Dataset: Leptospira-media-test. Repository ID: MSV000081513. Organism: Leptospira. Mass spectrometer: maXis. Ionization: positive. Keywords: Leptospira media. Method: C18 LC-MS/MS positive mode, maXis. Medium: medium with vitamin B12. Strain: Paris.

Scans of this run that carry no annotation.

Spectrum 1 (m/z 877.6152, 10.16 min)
```text
89.061/3%
113.062/2%
131.071/2%
133.087/6%
155.081/2%
177.111/2%
243.123/2%
267.269/3%
283.263/3%
309.277/2%
311.298/100%
312.302/24%
313.303/4%
419.229/2%
850.560/2%
873.602/2%
874.114/10%
874.600/5%
```

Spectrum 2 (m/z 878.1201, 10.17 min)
```text
89.061/2%
133.086/12%
177.115/4%
239.152/3%
267.274/2%
283.263/3%
309.282/3%
311.297/100%
312.301/25%
313.296/2%
327.203/2%
371.231/2%
375.200/2%
419.239/2%
553.415/2%
874.107/5%
874.607/5%
875.102/2%
```

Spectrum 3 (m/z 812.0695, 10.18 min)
```text
87.043/6%
133.088/8%
157.121/5%
283.261/4%
311.297/100%
312.300/20%
417.263/5%
533.333/4%
```

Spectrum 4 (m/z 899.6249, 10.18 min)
```text
89.061/4%
133.087/9%
155.070/2%
177.113/6%
283.266/4%
305.157/2%
309.285/2%
311.298/100%
312.301/27%
313.305/3%
375.210/2%
481.271/2%
812.054/2%
814.534/2%
815.043/3%
815.544/2%
```

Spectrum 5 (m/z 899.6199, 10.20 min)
```text
89.061/2%
133.086/9%
177.112/3%
221.141/2%
283.264/2%
309.282/3%
311.298/100%
312.299/22%
463.267/2%
812.064/2%
814.535/3%
815.031/3%
897.108/3%
```

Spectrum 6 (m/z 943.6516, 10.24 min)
```text
89.062/3%
133.088/13%
177.101/2%
255.239/6%
283.265/8%
284.270/3%
307.270/3%
309.282/6%
310.288/3%
311.297/100%
312.301/22%
313.306/3%
355.319/2%
833.532/3%
856.071/3%
856.584/3%
857.593/3%
941.137/2%
```

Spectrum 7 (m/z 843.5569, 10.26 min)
```text
87.045/3%
117.093/4%
133.087/6%
177.112/4%
200.125/3%
258.167/5%
311.298/49%
312.302/9%
417.245/6%
475.291/5%
591.372/5%
649.420/5%
707.463/5%
765.495/4%
840.528/4%
841.050/5%
841.579/3%
843.559/100%
```

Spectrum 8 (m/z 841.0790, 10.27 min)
```text
133.085/10%
157.124/15%
177.112/10%
203.133/10%
283.267/8%
311.297/100%
312.301/20%
417.247/11%
475.286/13%
533.328/19%
591.374/13%
592.383/9%
649.415/15%
707.453/13%
765.487/11%
821.548/9%
823.549/11%
839.538/25%
```

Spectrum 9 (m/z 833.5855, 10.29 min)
```text
87.045/6%
115.077/5%
133.087/9%
157.123/6%
177.113/4%
200.122/4%
309.281/4%
311.298/100%
312.298/27%
313.297/4%
359.205/4%
417.254/9%
475.292/10%
533.331/6%
591.366/6%
649.423/5%
707.442/4%
765.501/5%
```

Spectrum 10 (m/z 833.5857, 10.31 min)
```text
87.046/8%
109.102/4%
157.123/4%
175.132/4%
177.114/6%
200.123/4%
311.298/100%
312.300/22%
313.299/3%
417.248/7%
475.289/7%
533.331/4%
589.359/3%
591.367/3%
649.410/4%
707.459/6%
823.523/3%
824.546/3%
```

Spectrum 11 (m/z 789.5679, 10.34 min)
```text
133.085/10%
283.264/13%
309.276/6%
311.296/100%
312.301/21%
786.020/15%
787.488/6%
```

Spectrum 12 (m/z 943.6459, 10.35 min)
```text
89.061/4%
133.087/12%
134.091/3%
177.112/9%
227.202/7%
228.206/2%
255.234/16%
283.266/17%
284.266/3%
287.153/2%
309.283/8%
311.298/100%
312.300/19%
313.301/2%
375.203/3%
856.060/3%
856.581/3%
858.054/3%
```

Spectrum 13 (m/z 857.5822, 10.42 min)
```text
89.060/8%
133.087/24%
177.117/8%
227.202/27%
228.205/5%
255.235/52%
256.238/9%
283.265/66%
284.269/9%
309.280/5%
311.298/100%
312.298/15%
533.335/5%
591.371/5%
649.418/5%
765.499/4%
855.582/29%
856.078/27%
```

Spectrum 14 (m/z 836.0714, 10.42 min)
```text
89.061/7%
133.087/11%
177.113/11%
227.203/22%
255.234/54%
256.237/10%
283.266/53%
284.270/12%
287.151/4%
309.278/5%
311.297/100%
312.301/19%
331.176/3%
375.203/4%
419.234/4%
833.558/26%
834.066/23%
834.562/11%
```

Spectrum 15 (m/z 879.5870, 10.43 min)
```text
108.087/8%
117.093/7%
133.087/21%
137.063/6%
137.109/6%
175.135/11%
177.115/8%
227.202/14%
233.177/6%
255.234/49%
256.239/10%
283.265/39%
284.269/7%
309.281/14%
311.297/100%
312.301/28%
375.207/5%
877.590/29%
```

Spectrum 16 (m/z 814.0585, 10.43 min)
```text
87.040/3%
89.059/7%
133.087/16%
227.200/24%
228.208/4%
243.126/4%
255.234/71%
256.237/15%
283.267/67%
284.270/16%
287.132/6%
311.296/100%
312.301/27%
313.303/5%
375.205/8%
811.550/22%
812.056/17%
812.554/11%
```

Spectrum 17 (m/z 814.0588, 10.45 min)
```text
89.060/11%
133.087/15%
134.089/4%
155.071/5%
177.114/8%
227.203/25%
239.094/4%
255.234/62%
256.237/7%
283.264/51%
284.273/12%
299.066/5%
311.297/100%
312.301/23%
331.177/4%
355.073/12%
811.547/18%
812.056/16%
```

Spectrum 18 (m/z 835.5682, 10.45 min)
```text
89.062/8%
133.085/21%
175.101/5%
177.115/7%
227.202/28%
228.209/5%
255.233/57%
256.238/10%
283.266/52%
284.269/12%
287.151/8%
309.282/5%
311.296/100%
312.301/19%
375.195/5%
419.229/5%
833.560/17%
834.063/21%
```

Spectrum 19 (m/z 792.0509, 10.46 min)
```text
87.045/5%
133.087/35%
155.075/6%
177.111/7%
199.097/6%
227.202/31%
255.235/75%
256.236/16%
283.265/83%
284.273/14%
309.278/5%
311.296/100%
312.298/23%
331.177/9%
789.541/13%
789.625/5%
790.036/15%
790.546/9%
```

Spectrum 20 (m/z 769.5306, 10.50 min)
```text
87.044/9%
89.062/9%
133.088/21%
177.112/7%
227.204/21%
228.207/6%
239.145/7%
255.235/100%
256.236/13%
283.266/79%
284.269/16%
309.285/10%
311.299/79%
312.303/21%
331.179/7%
767.493/5%
767.530/12%
768.016/7%
```

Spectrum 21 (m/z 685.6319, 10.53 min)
```text
105.070/12%
131.087/5%
283.260/5%
367.303/4%
384.290/7%
384.328/60%
385.330/20%
386.344/100%
387.351/26%
401.355/28%
402.357/7%
403.369/18%
404.376/8%
547.475/6%
667.615/27%
668.622/15%
669.626/5%
683.450/5%
```

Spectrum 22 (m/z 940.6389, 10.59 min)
```text
89.060/12%
133.087/25%
135.119/6%
155.075/6%
177.116/7%
269.249/14%
270.253/6%
281.244/9%
283.265/28%
284.274/9%
307.266/62%
308.268/12%
309.281/100%
310.284/19%
311.298/54%
312.300/11%
331.177/8%
937.585/7%
```

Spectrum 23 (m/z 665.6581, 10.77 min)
```text
100.114/17%
117.141/6%
283.258/5%
364.359/16%
366.378/12%
367.383/6%
381.387/82%
382.389/23%
383.401/95%
384.338/4%
384.405/24%
647.650/100%
648.652/43%
649.651/12%
```

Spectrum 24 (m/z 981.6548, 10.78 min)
```text
89.061/3%
111.045/2%
131.069/2%
133.087/12%
177.115/6%
255.233/6%
283.265/100%
284.267/21%
285.269/2%
287.153/2%
309.281/10%
310.289/3%
311.297/11%
894.586/2%
978.628/2%
979.139/4%
979.646/3%
980.118/3%
```

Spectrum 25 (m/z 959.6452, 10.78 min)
```text
89.060/4%
95.051/2%
133.088/10%
177.114/5%
255.234/5%
283.177/2%
283.265/100%
284.268/21%
285.275/3%
295.262/2%
309.282/10%
311.297/12%
312.299/3%
375.196/2%
481.265/2%
507.285/2%
956.610/2%
957.126/4%
```

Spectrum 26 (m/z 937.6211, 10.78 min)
```text
89.060/5%
133.087/8%
137.061/3%
177.113/6%
255.230/5%
283.265/100%
284.267/19%
285.275/4%
295.267/3%
307.265/2%
309.280/6%
311.296/7%
312.299/2%
331.170/2%
935.117/3%
935.623/3%
936.099/2%
937.609/28%
```

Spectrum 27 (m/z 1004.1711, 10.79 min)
```text
89.061/5%
133.086/9%
177.115/6%
255.231/6%
256.233/2%
283.265/100%
284.269/20%
285.270/2%
309.283/13%
310.283/2%
311.292/9%
327.296/2%
331.179/2%
375.205/2%
419.228/2%
613.348/2%
657.369/2%
1001.617/3%
```

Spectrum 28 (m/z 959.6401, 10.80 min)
```text
89.061/5%
133.088/11%
155.071/2%
175.096/2%
177.114/6%
239.237/3%
255.232/6%
283.203/2%
283.265/100%
284.269/24%
285.275/4%
309.282/7%
311.297/8%
331.177/2%
375.203/2%
957.135/2%
957.636/2%
958.139/2%
```

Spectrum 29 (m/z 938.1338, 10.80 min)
```text
89.059/2%
133.086/11%
177.114/4%
221.141/2%
255.231/5%
283.265/100%
284.269/19%
285.274/3%
287.151/2%
309.278/5%
310.286/2%
311.298/5%
312.304/1%
375.206/2%
935.124/2%
935.617/2%
936.142/1%
936.581/2%
```

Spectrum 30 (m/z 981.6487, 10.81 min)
```text
89.060/4%
133.087/12%
177.114/6%
239.240/3%
255.236/5%
283.265/100%
284.269/24%
285.271/2%
287.153/2%
309.280/11%
310.285/3%
311.298/8%
419.232/2%
525.286/2%
719.500/2%
979.126/3%
979.642/3%
981.635/37%
```
